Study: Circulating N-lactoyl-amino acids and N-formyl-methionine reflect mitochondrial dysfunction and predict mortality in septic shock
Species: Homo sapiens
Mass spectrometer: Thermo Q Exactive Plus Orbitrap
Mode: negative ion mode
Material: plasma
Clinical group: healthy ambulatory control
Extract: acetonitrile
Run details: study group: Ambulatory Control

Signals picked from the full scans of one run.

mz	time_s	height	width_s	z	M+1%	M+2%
157.026	278	3.5e5	6	-	-	-
171.041	278	2.6e5	6	-	-	-
147.066	278	2.5e5	6	-	-	-
132.030	278	1.5e5	8	-	-	-
369.134	278	1.4e5	6	-	-	-
365.136	278	1.4e5	7	-	-	-
118.970	278	1.3e5	22	-	-	-
132.997	278	1.0e5	7	-	-	-
74.962	278	1.0e5	32	-	-	-
340.125	278	6.9e4	7	-	-	-
156.965	278	6.5e4	13	-	-	-
132.947	278	5.2e4	18	-	-	-
280.979	278	4.7e4	8	-	-	-
198.976	278	4.6e4	20	-	-	-
305.023	278	4.5e4	10	-	-	-
76.959	278	4.2e4	30	-	-	-
326.125	279	7.2e5	11	1	17	3
99.007	279	3.4e5	16	-	-	-
113.036	279	2.3e5	7	-	-	-
299.099	279	2.0e5	6	-	-	-
181.010	279	2.0e5	11	-	-	-
332.145	279	1.9e5	11	-	-	-
331.071	279	1.5e5	7	-	-	-
324.094	279	1.4e5	8	-	-	-
141.067	279	1.1e5	5	-	-	-
100.986	279	9.9e4	12	-	-	-
152.049	279	9.0e4	5	-	-	-
206.082	279	6.7e4	11	-	-	-
282.135	279	5.9e4	11	-	-	-
408.129	279	5.9e4	6	-	-	-
222.937	279	4.7e4	19	-	-	-
384.084	279	4.6e4	8	-	-	-
337.096	279	3.7e4	5	-	-	-
176.093	280	7.8e5	6	1	7	-
154.062	280	4.9e5	6	-	-	-
334.126	280	2.4e5	5	-	-	-
198.114	280	1.4e5	5	-	-	-
94.981	280	1.1e5	52	-	-	-
202.109	280	1.1e5	5	-	-	-
246.982	280	9.6e4	7	-	-	-
217.120	280	5.8e4	11	-	-	-
340.071	280	5.4e4	5	-	-	-
145.062	280	5.1e4	8	-	-	-
175.061	280	4.4e4	13	-	-	-
263.013	280	3.8e4	6	-	-	-
347.171	282	4.6e4	7	-	-	-
204.014	283	4.3e5	7	-	-	-
286.017	283	8.0e4	8	-	-	-
469.057	283	7.4e4	9	-	-	-
266.014	283	7.1e4	12	-	-	-
346.038	283	5.8e4	5	-	-	-
297.949	283	5.5e4	12	-	-	-
261.973	283	5.1e4	6	-	-	-
201.113	283	3.6e4	7	-	-	-
226.058	284	1.9e5	10	-	-	-
304.153	284	1.4e5	7	2	42	-
142.087	284	9.3e4	6	-	-	-
609.313	284	6.1e4	6	-	-	-
504.133	284	5.6e4	6	-	-	-
409.035	284	4.4e4	8	-	-	-
255.965	284	3.9e4	9	-	-	-
182.113	285	3.3e5	5	-	-	-
214.102	285	2.4e5	7	-	-	-
267.010	285	1.8e5	11	-	-	-
311.666	285	1.4e5	5	-	-	-
182.005	285	1.0e5	7	-	-	-
403.122	285	9.1e4	6	-	-	-
189.077	285	8.8e4	7	-	-	-
106.044	285	7.1e4	7	-	-	-
338.060	285	6.5e4	9	-	-	-
171.103	285	6.2e4	48	-	-	-
447.009	285	6.0e4	9	-	-	-
526.130	285	5.9e4	5	-	-	-
139.020	285	5.3e4	8	-	-	-
139.081	285	5.2e4	8	-	-	-
297.146	285	3.9e4	5	-	-	-
222.135	286	7.4e5	8	1	11	-
122.000	286	2.6e5	8	-	-	-
283.030	286	2.5e5	13	-	-	-
403.027	286	2.2e5	8	-	-	-
673.193	286	2.1e5	7	1	25	-
339.056	286	2.0e5	15	-	-	-
466.206	286	1.8e5	6	-	-	-
343.188	286	1.7e5	6	-	-	-
322.066	286	1.6e5	6	-	-	-
319.143	286	1.5e5	6	-	-	-
202.049	286	1.5e5	8	-	-	-
305.039	286	6.8e4	5	-	-	-
282.034	286	6.5e4	16	-	-	-
275.071	286	6.4e4	5	-	-	-
199.072	286	6.3e4	7	-	-	-
107.051	286	4.9e4	7	-	-	-
134.061	286	4.8e4	5	-	-	-
162.023	286	4.8e4	8	-	-	-
332.080	286	4.7e4	14	-	-	-
524.164	286	4.5e4	5	-	-	-
262.070	287	7.2e5	8	1	11	-
592.075	287	7.0e5	8	1	19	-
101.025	287	6.9e5	4	-	-	-
383.123	287	4.2e5	6	1	17	-
365.071	287	4.0e5	7	1	11	-
112.015	287	3.4e5	8	-	-	-
277.074	287	3.0e5	17	-	-	-
111.031	287	3.0e5	9	-	-	-
590.109	287	2.9e5	6	1	20	-
163.040	287	2.7e5	6	-	-	-
445.012	287	2.3e5	9	-	-	-
140.023	287	1.9e5	8	-	-	-
181.064	287	1.4e5	6	-	-	-
464.241	287	1.4e5	5	-	-	-
166.003	287	1.4e5	8	-	-	-
797.096	287	1.4e5	6	-	-	-
608.049	287	1.3e5	7	-	-	-
119.050	287	1.2e5	8	-	-	-
93.035	287	1.0e5	6	-	-	-
401.062	287	9.6e4	7	-	-	-
443.047	287	9.4e4	7	-	-	-
240.023	287	9.1e4	8	-	-	-
405.105	287	8.7e4	7	-	-	-
236.002	287	7.8e4	6	-	-	-
208.062	287	7.6e4	7	-	-	-
361.008	287	7.1e4	14	-	-	-
280.084	287	6.8e4	19	-	-	-
441.082	287	5.2e4	5	-	-	-
284.052	287	4.8e4	7	-	-	-
325.077	287	4.6e4	12	-	-	-
209.067	287	4.3e4	11	-	-	-
260.072	287	4.2e4	5	-	-	-
328.994	287	3.8e4	7	-	-	-
253.999	287	3.7e4	6	-	-	-
239.991	289	6.7e5	12	1	9	33
134.895	289	4.9e5	6	-	-	-
217.083	289	4.1e5	7	-	-	-
238.026	289	3.2e5	9	-	-	-
588.144	289	1.4e5	5	-	-	-
258.075	289	1.2e5	7	-	-	-
276.078	289	7.8e4	15	-	-	-
467.091	289	7.4e4	8	-	-	-
278.044	289	6.7e4	6	-	-	-
136.040	289	6.1e4	11	-	-	-
606.083	289	4.9e4	5	-	-	-
114.028	289	4.2e4	7	-	-	-
279.992	289	4.2e4	5	-	-	-
97.030	289	3.8e4	8	-	-	-
85.005	290	8.1e5	21	-	-	-
75.009	290	5.4e5	12	-	-	-
182.114	290	3.4e5	6	-	-	-
264.035	290	2.6e5	14	-	-	-
338.089	290	1.1e5	7	-	-	-
122.025	290	1.0e5	20	-	-	-
410.148	290	8.3e4	6	-	-	-
194.906	290	7.4e4	15	-	-	-
139.033	290	7.3e4	7	-	-	-
344.073	290	7.0e4	8	-	-	-
171.066	290	6.8e4	8	-	-	-
106.041	290	6.5e4	48	-	-	-
555.155	290	5.7e4	6	-	-	-
122.033	290	5.5e4	18	-	-	-
304.978	290	4.5e4	7	-	-	-
87.009	291	5.4e5	38	-	-	-
134.028	291	4.4e5	7	-	-	-
156.053	291	2.2e5	11	-	-	-
339.092	291	1.8e5	9	-	-	-
146.025	291	1.3e5	59	-	-	-
128.029	291	1.2e5	5	-	-	-
135.045	291	1.1e5	20	-	-	-
333.057	291	1.1e5	7	-	-	-
134.047	291	7.3e4	13	-	-	-
221.952	291	5.9e4	8	-	-	-
269.088	291	5.9e4	8	-	-	-
373.044	291	5.8e4	14	-	-	-
215.137	291	5.5e4	6	-	-	-
194.026	291	5.4e4	11	-	-	-
152.996	291	5.2e4	11	-	-	-
102.028	291	4.8e4	8	-	-	-
123.902	291	4.2e4	13	-	-	-
299.968	291	4.1e4	11	-	-	-
272.063	291	4.0e4	8	-	-	-
198.075	292	6.6e5	6	-	-	-
296.135	292	6.0e5	6	1	12	-
307.047	292	4.3e5	7	-	-	-
476.025	292	2.9e5	5	-	-	-
192.030	292	1.9e5	14	-	-	-
327.063	292	1.4e5	5	-	-	-
248.974	292	1.3e5	51	-	-	-
183.963	292	1.3e5	9	-	-	-
135.895	292	1.2e5	8	-	-	-
255.133	292	1.2e5	5	-	-	-
156.064	292	1.0e5	7	-	-	-
379.069	292	8.4e4	11	-	-	-
365.090	292	8.4e4	9	-	-	-
210.039	292	8.2e4	9	-	-	-
197.082	292	7.8e4	8	-	-	-
200.969	292	7.4e4	6	-	-	-
204.088	292	6.6e4	11	-	-	-
150.017	292	6.3e4	8	-	-	-
343.995	292	6.1e4	13	-	-	-
189.088	292	5.9e4	6	-	-	-
316.045	292	5.7e4	16	-	-	-
279.233	292	5.4e4	14	-	-	-
136.007	292	5.3e4	7	-	-	-
214.049	292	5.1e4	7	-	-	-
145.051	292	4.3e4	24	-	-	-
227.961	293	3.1e5	6	-	-	-
144.067	293	3.1e5	16	-	-	-
543.016	293	3.0e5	7	-	-	-
275.032	293	2.5e5	7	-	-	-
564.997	293	1.9e5	7	-	-	-
257.078	293	1.6e5	5	-	-	-
278.982	293	1.1e5	12	-	-	-
317.059	293	1.1e5	8	-	-	-
226.084	293	1.0e5	7	-	-	-
189.041	293	9.1e4	8	-	-	-
104.036	293	8.4e4	5	-	-	-
690.012	293	7.5e4	5	-	-	-
328.963	293	7.5e4	8	-	-	-
80.965	293	7.2e4	7	-	-	-
132.900	293	6.5e4	8	-	-	-
137.892	293	6.3e4	7	-	-	-
132.868	293	6.2e4	14	-	-	-
167.021	293	6.2e4	7	-	-	-
422.029	293	6.0e4	5	-	-	-
84.046	293	5.9e4	8	-	-	-
580.971	293	4.8e4	5	-	-	-
396.120	293	4.8e4	14	-	-	-
281.068	294	7.1e5	7	-	-	-
521.033	294	4.9e5	6	-	-	-
499.052	294	4.8e5	5	-	-	-
125.007	294	4.7e5	15	-	-	-
418.001	294	4.4e5	7	-	-	-
126.012	294	3.8e5	15	-	-	-
286.978	294	2.9e5	8	-	-	-
119.976	294	1.9e5	7	-	-	-
116.079	294	1.8e5	7	-	-	-
646.049	294	1.8e5	5	-	-	-
624.066	294	1.6e5	5	-	-	-
771.063	294	1.2e5	5	-	-	-
793.045	294	1.2e5	5	-	-	-
174.077	294	1.1e5	8	-	-	-
396.019	294	1.0e5	6	-	-	-
668.030	294	1.0e5	5	-	-	-
116.063	294	1.0e5	6	-	-	-
345.098	294	9.7e4	5	-	-	-
310.115	294	9.6e4	5	-	-	-
116.057	294	9.3e4	6	-	-	-
523.030	294	8.7e4	5	-	-	-
545.011	294	7.8e4	5	-	-	-
118.918	294	7.3e4	14	-	-	-
176.003	294	5.2e4	6	-	-	-
297.973	294	4.4e4	5	-	-	-
310.009	294	3.7e4	5	-	-	-
158.046	296	3.2e5	8	-	-	-
423.176	296	2.2e5	5	-	-	-
95.025	296	1.8e5	52	-	-	-
397.116	296	1.6e5	15	-	-	-
369.121	296	1.5e5	11	-	-	-
482.124	296	1.5e5	5	-	-	-
286.061	296	1.4e5	7	-	-	-
355.137	296	1.1e5	5	-	-	-
328.117	296	1.0e5	6	-	-	-
480.190	296	9.8e4	5	-	-	-
175.018	296	9.2e4	7	-	-	-
337.095	296	8.2e4	9	-	-	-
229.083	296	5.4e4	5	-	-	-
475.180	296	4.7e4	5	-	-	-
298.161	297	5.2e5	12	-	-	-
357.111	297	3.6e5	6	1	12	-
255.088	297	2.8e5	11	-	-	-
334.095	297	2.5e5	8	-	-	-
164.000	297	1.9e5	8	-	-	-
197.046	297	9.9e4	5	-	-	-
353.007	297	9.8e4	7	-	-	-
338.110	297	9.4e4	9	-	-	-
174.105	297	9.2e4	8	-	-	-
310.997	297	4.7e4	5	-	-	-
102.056	298	5.9e5	6	-	-	-
292.073	298	3.7e5	5	-	-	-
181.966	298	3.5e5	12	-	-	-
208.985	298	1.8e5	8	-	-	-
123.963	298	1.6e5	17	-	-	-
334.082	298	1.3e5	9	-	-	-
288.014	298	8.4e4	7	-	-	-
221.985	298	5.1e4	9	-	-	-
206.011	299	6.0e5	12	-	-	-
349.126	299	3.3e5	8	1	23	-
326.110	299	2.2e5	12	-	-	-
158.119	299	1.8e5	7	-	-	-
230.115	299	1.3e5	9	-	-	-
258.075	299	7.7e4	5	-	-	-
143.021	299	6.6e4	18	-	-	-
181.010	299	5.5e4	5	-	-	-
245.043	300	4.3e5	8	-	-	-
124.003	300	4.2e5	15	-	-	-
116.973	300	2.7e5	10	-	-	-
193.018	300	2.3e5	14	-	-	-
247.041	300	1.3e5	7	-	-	-
123.057	300	9.3e4	6	-	-	-
355.146	300	6.9e4	5	-	-	-
103.004	302	8.6e5	47	-	-	-
163.025	302	5.8e5	13	-	-	-
314.119	302	5.7e5	8	-	-	-
124.012	302	5.0e5	14	-	-	-
124.011	302	4.2e5	12	-	-	-
142.051	302	3.7e5	7	-	-	-
172.098	302	3.7e5	13	-	-	-
160.062	302	3.5e5	7	-	-	-
472.204	302	3.4e5	8	-	-	-
84.951	302	3.4e5	10	-	-	-
261.029	302	3.4e5	8	-	-	-
291.103	302	3.1e5	9	-	-	-
248.151	302	1.7e5	12	-	-	-
478.224	302	1.5e5	7	-	-	-
112.041	302	1.4e5	20	-	-	-
442.193	302	1.4e5	5	-	-	-
293.176	302	9.1e4	42	-	-	-
118.970	302	8.6e4	7	-	-	-
353.121	302	8.4e4	3	-	-	-
308.135	303	8.1e5	6	-	-	-
202.072	303	8.0e5	6	-	-	-
210.089	303	7.7e5	6	-	-	-
310.091	303	7.2e5	7	-	-	-
364.162	303	6.4e5	8	1	23	-
283.069	303	5.1e5	7	-	-	-
248.072	303	4.5e5	14	-	-	-
299.136	303	4.1e5	8	-	-	-
353.157	303	3.2e5	6	-	-	-
308.112	303	2.8e5	5	-	-	-
203.104	303	2.2e5	7	-	-	-
125.004	303	2.1e5	16	-	-	-
324.130	303	1.6e5	5	-	-	-
99.009	304	7.4e5	5	-	-	-
296.135	304	6.1e5	9	-	-	-
219.046	304	5.9e5	7	-	-	-
215.019	304	5.9e5	14	-	-	-
214.928	304	5.8e5	16	-	-	-
132.067	304	5.3e5	7	-	-	-
176.039	304	5.3e5	9	-	-	-
217.021	304	5.1e5	10	-	-	-
112.017	304	4.2e5	5	-	-	-
253.081	304	3.6e5	5	-	-	-
215.050	304	3.2e5	15	-	-	-
243.062	304	3.0e5	6	-	-	-
217.136	304	2.8e5	9	-	-	-
124.054	304	2.6e5	8	-	-	-
328.108	304	2.4e5	9	-	-	-
264.035	304	1.7e5	7	-	-	-
370.182	304	1.7e5	10	-	-	-
211.040	304	1.6e5	5	-	-	-
185.057	304	1.5e5	5	-	-	-
143.023	304	1.5e5	9	-	-	-
199.008	304	1.2e5	8	-	-	-
362.123	304	1.2e5	5	-	-	-
344.135	304	1.1e5	7	-	-	-
407.150	305	7.9e5	6	-	-	-
366.151	305	7.6e5	12	-	-	-
356.103	305	5.6e5	7	-	-	-
223.020	305	5.2e5	17	-	-	-
259.013	305	3.9e5	7	-	-	-
185.067	305	3.6e5	9	-	-	-
283.104	305	2.1e5	14	-	-	-
225.055	305	2.0e5	13	-	-	-
276.109	305	1.9e5	5	-	-	-
156.067	305	1.6e5	12	-	-	-
278.118	305	1.6e5	10	-	-	-
491.729	306	7.9e5	5	2	36	-
272.098	306	6.6e5	13	-	-	-
369.110	306	5.8e5	17	-	-	-
253.057	306	5.5e5	14	-	-	-
275.108	306	5.2e5	13	-	-	-
305.119	306	5.0e5	6	-	-	-
127.001	306	4.7e5	14	-	-	-
145.062	306	4.3e5	8	-	-	-
142.020	306	3.9e5	65	-	-	-
321.081	306	3.9e5	10	-	-	-
133.051	306	3.8e5	9	-	-	-
325.125	306	3.4e5	5	-	-	-
119.030	306	3.0e5	9	-	-	-
143.029	306	2.9e5	9	-	-	-
201.038	306	2.5e5	13	-	-	-
307.084	306	2.3e5	13	-	-	-
91.004	306	2.2e5	10	-	-	-
305.023	306	2.1e5	13	-	-	-
264.073	306	2.1e5	13	-	-	-
259.077	306	1.9e5	13	-	-	-
172.073	306	1.8e5	12	-	-	-
71.050	306	1.7e5	12	-	-	-
120.045	306	1.6e5	9	-	-	-
302.156	306	1.6e5	10	-	-	-
201.088	306	1.3e5	8	-	-	-
115.002	306	1.3e5	20	-	-	-
313.115	306	1.1e5	7	-	-	-
139.051	307	6.7e5	7	-	-	-
404.708	307	6.0e5	6	-	-	-
104.035	307	5.7e5	8	-	-	-
113.020	307	5.4e5	10	-	-	-
494.739	307	3.8e5	6	-	-	-
162.041	307	3.4e5	12	-	-	-
173.093	307	3.4e5	9	-	-	-
624.340	307	3.2e5	6	-	-	-
237.092	307	2.9e5	14	-	-	-
